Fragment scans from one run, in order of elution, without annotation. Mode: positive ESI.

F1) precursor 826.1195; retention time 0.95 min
[
188.0701/23%
189.0726/3%
205.0964/11%
206.1011/2%
622.0294/100%
623.0258/15%
624.0355/3%
]

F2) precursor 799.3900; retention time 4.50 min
[
120.0802/32%
136.0760/23%
159.0792/10%
173.1290/33%
177.0878/51%
183.1488/50%
184.1516/10%
186.0872/8%
201.1250/27%
211.1435/51%
215.1381/8%
290.1711/9%
312.1935/36%
313.1960/8%
316.1143/12%
330.1654/14%
369.2170/20%
387.2227/100%
388.2297/25%
488.2366/11%
498.2207/13%
516.2332/23%
534.2993/8%
583.2535/10%
606.2843/11%
629.3107/8%
698.3376/8%
716.3445/11%
]

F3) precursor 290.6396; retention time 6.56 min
[
104.1070/78%
112.9916/29%
125.0038/26%
131.0041/39%
136.9306/39%
154.9444/34%
162.9499/15%
167.0225/16%
172.9511/35%
180.9576/59%
181.0276/20%
184.0741/100%
190.9612/23%
198.9691/46%
210.9652/21%
216.9805/58%
228.9795/33%
]

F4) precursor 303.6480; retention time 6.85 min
[
93.0712/9%
104.1083/56%
105.0688/11%
112.9943/11%
118.9215/10%
125.0017/35%
131.0050/23%
131.0898/11%
136.9309/25%
149.0136/21%
154.9417/19%
162.9469/14%
167.0225/11%
180.9570/17%
184.0741/100%
190.9644/28%
198.9667/22%
210.9688/17%
216.9790/32%
226.0183/10%
228.9809/12%
258.0441/10%
]

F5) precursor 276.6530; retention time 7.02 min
[
86.0982/16%
104.1075/58%
112.9896/12%
125.0024/14%
131.0018/25%
136.9329/18%
139.0292/9%
149.0115/14%
150.0361/10%
154.9410/15%
180.9579/24%
184.0738/100%
190.9639/20%
198.9691/36%
210.9660/20%
216.9789/26%
228.9787/22%
246.9885/10%
258.0428/15%
]

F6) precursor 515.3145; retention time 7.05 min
[
86.0983/5%
104.1077/48%
105.1104/3%
146.9818/16%
180.9588/3%
184.0733/5%
212.0595/3%
216.9819/4%
240.0983/2%
296.9475/2%
313.2745/30%
314.2742/4%
359.1797/3%
415.2173/4%
449.1973/5%
459.2494/100%
460.2525/15%
461.2540/2%
467.2134/3%
478.2666/4%
478.3295/13%
479.3321/6%
485.7763/5%
486.2838/4%
515.3160/9%
]

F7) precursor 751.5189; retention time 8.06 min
[
184.0733/17%
247.2085/4%
291.2365/3%
577.5289/3%
751.5182/100%
]

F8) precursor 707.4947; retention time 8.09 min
[
184.0730/12%
367.2834/34%
368.2820/5%
707.4925/100%
]

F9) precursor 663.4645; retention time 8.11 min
[
291.2348/6%
622.0345/7%
663.4645/100%
]

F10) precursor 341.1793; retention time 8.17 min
[
115.9765/2%
189.0432/3%
201.0433/8%
202.0534/4%
219.0568/3%
223.0642/5%
225.0762/3%
229.0748/2%
241.0757/6%
341.1793/100%
]

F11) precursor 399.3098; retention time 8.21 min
[
175.0164/26%
231.0799/7%
311.2983/13%
359.2016/6%
399.3089/100%
]

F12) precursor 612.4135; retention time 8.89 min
[
184.0699/5%
488.4438/5%
612.4153/100%
]

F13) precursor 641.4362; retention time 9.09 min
[
639.4025/6%
641.4376/100%
]

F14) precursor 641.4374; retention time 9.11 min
[
184.0751/4%
516.4678/5%
641.4354/100%
]

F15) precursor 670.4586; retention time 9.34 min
[
184.0769/10%
193.1580/13%
208.2064/9%
236.2388/8%
524.4835/13%
525.4826/7%
542.4922/17%
543.5002/7%
544.4871/4%
667.3983/10%
668.4097/7%
670.4547/100%
]

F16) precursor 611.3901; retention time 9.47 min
[
184.0704/5%
236.2349/4%
474.4749/8%
492.4911/8%
588.3896/6%
611.3890/100%
]

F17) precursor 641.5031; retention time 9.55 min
[
81.0709/4%
95.0865/5%
109.1033/6%
123.1190/6%
126.0325/3%
130.0032/3%
148.0134/14%
165.1653/4%
243.2115/4%
260.2380/34%
261.2414/7%
280.2651/2%
332.2938/4%
334.3123/19%
335.3167/4%
498.4692/62%
499.4714/24%
500.4730/4%
514.4614/9%
515.4641/3%
516.4791/100%
517.4831/38%
518.4849/8%
532.4715/11%
533.4754/6%
623.4927/5%
639.4857/10%
]

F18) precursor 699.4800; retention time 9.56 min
[
184.0743/18%
236.2359/7%
280.2657/5%
339.2883/5%
474.4738/6%
492.4810/8%
493.4821/5%
699.4766/100%
]

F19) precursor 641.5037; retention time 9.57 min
[
81.0715/4%
95.0868/4%
109.1027/7%
123.1176/5%
126.0319/3%
148.0128/9%
165.1646/3%
243.2110/5%
256.2665/3%
260.2382/35%
261.2403/7%
280.2627/4%
332.2948/4%
334.3112/22%
335.3145/5%
498.4690/71%
499.4714/27%
500.4752/5%
514.4609/7%
515.4619/3%
516.4790/100%
517.4825/38%
518.4880/8%
532.4735/8%
533.4707/3%
623.4925/4%
624.4949/2%
639.4833/8%
]

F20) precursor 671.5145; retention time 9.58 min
[
81.0712/6%
95.0874/4%
109.1029/4%
123.1166/3%
126.0333/5%
131.0869/2%
145.1010/4%
159.1170/3%
173.1308/3%
179.1808/8%
231.2102/2%
257.2267/26%
258.2290/5%
274.2540/15%
275.2556/5%
350.3064/21%
351.3057/5%
510.4702/3%
528.4794/35%
529.4824/14%
530.4879/2%
546.4893/100%
547.4928/37%
548.4953/6%
653.5063/3%
]

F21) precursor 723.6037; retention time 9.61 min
[
184.0735/36%
185.0801/2%
662.4726/2%
720.5616/2%
721.5634/2%
723.6024/100%
]

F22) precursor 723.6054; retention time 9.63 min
[
184.0743/89%
185.0769/6%
661.4778/4%
720.5591/6%
721.5598/5%
723.6028/100%
]

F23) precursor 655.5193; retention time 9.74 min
[
81.0703/2%
95.0855/4%
109.1030/5%
123.1170/4%
140.0481/7%
144.0198/7%
162.0296/12%
243.2076/2%
260.2380/12%
261.2375/2%
332.2943/3%
334.3108/16%
335.3177/5%
498.4685/48%
499.4722/20%
500.4732/3%
512.4821/5%
513.4902/3%
514.4621/3%
515.4686/2%
516.4789/100%
517.4844/33%
518.4874/9%
530.4920/9%
531.4913/4%
532.4703/9%
533.4737/2%
653.4952/13%
]

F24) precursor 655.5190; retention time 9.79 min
[
81.0715/6%
95.0867/6%
109.1021/5%
123.1174/4%
126.0322/3%
131.0861/2%
145.1015/2%
179.1806/10%
256.2639/4%
257.2272/13%
258.2309/3%
274.2538/23%
275.2570/5%
280.2638/2%
334.3116/26%
335.3155/7%
498.4677/3%
512.4845/55%
513.4879/22%
514.4906/4%
516.4789/5%
517.4817/2%
530.4948/100%
531.4974/39%
532.5016/7%
637.5068/4%
]

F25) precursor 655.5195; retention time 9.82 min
[
81.0714/7%
95.0868/6%
109.1022/4%
123.1176/4%
126.0320/2%
145.1019/2%
179.1803/10%
256.2643/5%
257.2276/13%
258.2311/2%
274.2541/22%
275.2563/5%
280.2651/2%
334.3118/25%
335.3159/6%
512.4843/55%
513.4878/22%
514.4914/4%
530.4953/100%
531.4980/38%
532.5015/8%
637.5092/4%
]

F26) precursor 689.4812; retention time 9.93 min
[
107.0856/4%
115.0311/9%
135.1177/5%
177.1637/6%
184.0739/10%
255.2120/4%
272.2405/7%
308.2156/20%
309.2174/6%
310.2156/5%
332.2901/4%
334.3131/15%
335.3159/5%
510.4683/26%
511.4729/10%
528.4807/20%
529.4829/7%
530.4954/3%
546.4442/34%
547.4500/13%
548.4418/11%
549.4493/5%
561.5086/5%
564.4560/100%
565.4584/36%
566.4550/38%
567.4564/8%
671.4714/4%
]

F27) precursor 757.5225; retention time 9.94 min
[
184.0742/100%
185.0775/6%
577.5192/4%
699.4832/2%
755.4595/7%
757.5184/65%
]

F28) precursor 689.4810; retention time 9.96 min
[
115.0313/9%
126.0322/3%
135.1176/3%
177.1631/8%
184.0738/4%
255.2103/4%
272.2405/6%
280.2632/5%
308.2147/17%
309.2163/4%
310.2143/5%
332.2924/5%
334.3117/13%
335.3152/3%
510.4686/27%
511.4728/11%
528.4772/21%
529.4823/7%
546.4464/36%
547.4502/14%
548.4433/13%
549.4470/4%
564.4555/100%
565.4614/38%
566.4535/35%
567.4559/9%
671.4737/5%
673.4766/3%
]

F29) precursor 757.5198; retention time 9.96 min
[
184.0741/100%
185.0769/4%
755.4578/3%
757.5203/36%
]

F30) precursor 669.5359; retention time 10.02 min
[
81.0714/4%
95.0875/4%
109.1032/3%
123.1175/3%
140.0476/8%
179.1803/7%
184.0735/4%
257.2262/6%
274.2548/10%
334.3117/15%
335.3152/4%
512.4850/36%
513.4876/13%
514.4909/4%
526.4977/3%
530.4950/100%
531.4980/40%
532.4986/6%
544.5092/2%
667.4083/2%
]

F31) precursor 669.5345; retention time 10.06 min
[
81.0719/6%
95.0866/4%
109.1019/4%
123.1176/4%
140.0478/9%
179.1805/10%
256.2646/3%
257.2271/8%
274.2542/12%
275.2573/2%
334.3118/20%
335.3154/5%
512.4839/41%
513.4868/16%
514.4887/3%
530.4946/100%
531.4981/42%
532.4998/8%
]

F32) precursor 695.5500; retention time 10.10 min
[
117.0281/5%
144.0211/6%
162.0275/17%
184.0739/60%
185.0768/7%
208.2042/6%
236.2372/59%
237.2420/8%
358.3103/6%
512.4781/8%
514.4575/7%
530.4987/18%
549.4489/9%
552.5177/77%
553.5204/44%
554.5278/9%
555.4760/56%
556.4785/20%
560.5008/10%
567.4535/12%
568.4609/6%
570.5257/100%
571.5272/49%
572.5321/6%
638.4468/6%
677.5282/6%
692.5193/21%
693.5262/11%
]

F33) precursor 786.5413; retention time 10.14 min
[
119.0860/2%
121.1017/3%
131.0863/2%
133.1018/2%
135.1173/2%
184.0741/15%
201.1646/3%
289.2544/3%
328.2647/5%
359.2604/3%
363.2906/22%
364.2943/5%
647.5046/100%
648.5077/41%
649.5117/7%
786.5408/5%
]

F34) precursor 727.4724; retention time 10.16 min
[
87.0464/2%
95.0890/2%
184.0737/18%
201.1640/2%
299.2601/5%
313.2720/2%
337.2744/3%
339.2902/10%
340.2923/2%
353.2658/2%
533.3330/2%
552.5125/2%
583.4725/23%
584.4732/13%
585.4819/2%
704.4696/4%
704.9775/3%
705.4746/2%
724.6074/2%
727.4713/100%
]

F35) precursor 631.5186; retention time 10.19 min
[
107.0876/5%
121.1015/6%
140.0470/19%
236.2386/46%
237.2357/4%
250.2526/37%
251.2586/11%
256.2622/5%
280.2659/47%
281.2672/8%
294.2809/6%
474.4696/91%
475.4721/28%
476.4693/4%
488.4833/49%
489.4864/19%
492.3800/4%
492.4085/6%
492.4786/100%
493.4805/43%
494.4973/45%
495.5020/13%
506.4958/61%
507.4979/29%
508.4987/6%
613.5123/7%
629.4691/9%
]

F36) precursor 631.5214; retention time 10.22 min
[
93.0713/6%
97.1018/5%
140.0488/7%
236.2374/36%
237.2432/8%
250.2516/28%
251.2563/9%
256.2624/10%
280.2654/31%
281.2690/6%
474.4689/87%
475.4699/29%
476.4757/8%
488.4019/4%
488.4820/55%
489.4878/22%
492.4166/8%
492.4769/100%
493.4827/42%
494.4952/55%
495.4996/17%
506.4949/70%
507.4983/23%
508.5001/5%
613.5021/7%
614.5080/4%
]

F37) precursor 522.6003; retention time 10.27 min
[
184.0727/5%
270.3178/3%
381.3324/2%
519.3500/2%
520.5759/2%
522.5989/100%
]

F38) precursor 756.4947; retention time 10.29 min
[
124.9985/3%
184.0739/81%
185.0773/9%
200.1212/2%
236.2375/2%
602.5322/3%
620.5410/5%
621.4911/2%
733.4849/2%
733.9886/3%
753.5262/4%
754.5138/2%
756.4932/100%
]

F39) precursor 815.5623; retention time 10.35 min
[
86.0968/2%
184.0744/70%
185.0778/4%
266.9979/1%
284.0018/3%
447.2928/2%
673.5209/8%
674.5263/5%
679.5627/2%
795.5294/1%
815.5609/100%
]

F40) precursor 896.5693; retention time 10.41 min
[
140.0716/2%
158.0830/5%
176.0928/6%
184.0741/100%
185.0774/5%
208.0364/2%
220.0388/7%
239.2365/2%
274.0689/3%
305.9799/2%
313.2762/2%
623.5042/65%
624.5085/31%
625.5140/7%
842.5416/4%
843.5384/3%
894.6048/11%
896.5681/4%
]

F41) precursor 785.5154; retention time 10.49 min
[
125.0024/3%
184.0740/100%
185.0767/11%
186.0799/8%
187.0854/2%
313.2723/2%
597.4911/10%
598.4913/5%
647.5052/7%
725.4587/4%
782.4716/12%
783.4765/8%
785.5161/55%
]

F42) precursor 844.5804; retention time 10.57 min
[
184.0732/9%
185.0752/1%
186.1230/1%
233.1763/1%
331.2083/1%
389.2566/1%
447.2951/1%
505.3330/2%
563.3802/1%
597.4924/1%
679.4569/2%
737.5221/1%
782.4770/2%
783.4864/1%
784.4688/1%
842.5740/1%
844.5815/100%
]

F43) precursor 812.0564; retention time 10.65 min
[
81.0715/2%
87.0445/3%
119.0870/5%
121.1032/3%
124.9993/3%
131.0850/4%
133.1039/4%
135.1186/4%
157.1214/3%
184.0741/58%
185.0767/5%
289.2574/3%
363.2927/4%
385.2717/3%
417.2446/3%
475.2937/4%
533.3248/4%
623.5043/4%
673.5206/100%
674.5255/32%
675.5330/7%
707.4586/3%
791.5229/4%
792.0350/4%
792.5279/5%
808.4913/9%
809.4972/13%
810.5013/4%
]

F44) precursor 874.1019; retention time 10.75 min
[
117.0914/1%
157.1235/1%
184.0748/8%
186.1231/1%
389.2532/2%
447.2929/2%
505.3293/1%
563.3664/1%
599.5034/1%
621.4189/1%
679.4568/1%
737.5006/1%
738.5107/1%
795.5422/1%
871.5798/1%
872.5935/10%
874.1047/100%
]

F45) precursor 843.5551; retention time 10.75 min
[
87.0459/3%
184.0736/8%
200.1203/2%
203.1264/1%
319.2099/1%
359.2062/1%
417.2478/2%
418.2484/1%
475.2859/3%
533.3339/1%
591.3650/1%
649.4204/1%
650.4302/1%
699.5400/1%
707.4540/2%
708.4564/1%
765.5065/1%
766.4979/2%
782.4659/2%
820.5563/3%
821.0537/2%
823.5433/1%
841.0822/2%
841.6038/1%
843.5562/100%
]

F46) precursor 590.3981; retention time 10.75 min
[
467.3116/4%
587.5487/15%
588.5539/5%
590.3994/100%
]

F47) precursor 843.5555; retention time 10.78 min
[
87.0463/3%
99.0782/1%
115.0760/1%
157.1186/1%
184.0756/4%
200.1231/1%
229.1429/1%
233.1739/1%
319.2073/1%
359.2072/1%
417.2498/2%
475.2915/2%
476.2917/1%
533.3313/2%
591.3790/2%
649.4175/2%
707.4560/2%
765.4999/2%
766.5062/1%
782.4720/1%
783.4777/1%
820.5543/2%
821.0588/2%
821.5612/1%
823.5423/2%
841.0312/1%
841.0749/1%
843.5571/100%
]

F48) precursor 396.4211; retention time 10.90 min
[
144.1407/15%
396.4205/100%
]

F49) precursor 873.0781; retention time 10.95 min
[
87.0448/1%
99.0821/1%
117.0943/1%
157.1222/1%
184.0751/2%
200.1194/1%
215.1640/1%
359.2030/1%
417.2433/2%
475.2900/2%
533.3267/2%
591.3686/2%
649.4276/1%
650.4115/1%
707.4608/2%
708.4615/1%
765.5001/2%
766.5055/1%
823.5417/1%
849.5837/3%
850.0764/2%
850.5818/1%
870.0944/1%
870.5961/1%
871.0967/1%
873.0784/100%
]

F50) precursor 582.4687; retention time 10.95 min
[
115.0316/10%
120.0814/4%
121.0890/4%
131.0872/4%
135.1176/4%
171.1175/4%
177.1638/7%
207.0948/4%
229.1977/4%
255.2134/7%
256.2638/10%
257.2673/4%
260.2361/5%
272.2370/18%
290.2478/12%
291.1862/5%
296.2146/4%
308.2147/100%
309.2179/21%
310.2137/27%
326.2254/26%
327.2254/4%
328.2239/9%
564.4568/13%
565.4586/6%
566.4564/4%
579.3502/9%
580.3577/4%
]

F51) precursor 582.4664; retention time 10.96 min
[
93.0716/4%
115.0320/11%
120.0819/6%
121.0904/9%
145.0984/5%
171.1210/6%
255.2120/10%
256.2132/5%
256.2664/16%
260.2382/6%
272.2371/23%
273.2380/5%
290.2494/14%
291.1876/8%
296.2101/5%
308.2151/100%
309.2172/21%
310.2114/35%
311.2151/5%
326.2256/28%
327.2314/8%
328.2188/7%
352.3206/4%
564.4570/8%
565.4529/4%
566.4516/8%
579.3531/12%
580.3546/9%
]

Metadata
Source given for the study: food metagenome
Mass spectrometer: maXis
Preparation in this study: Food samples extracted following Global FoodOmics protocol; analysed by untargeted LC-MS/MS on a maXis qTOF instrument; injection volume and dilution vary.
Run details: method: dilution 5x; material: squid 19
Study: GFOP - subsets - Qemistree
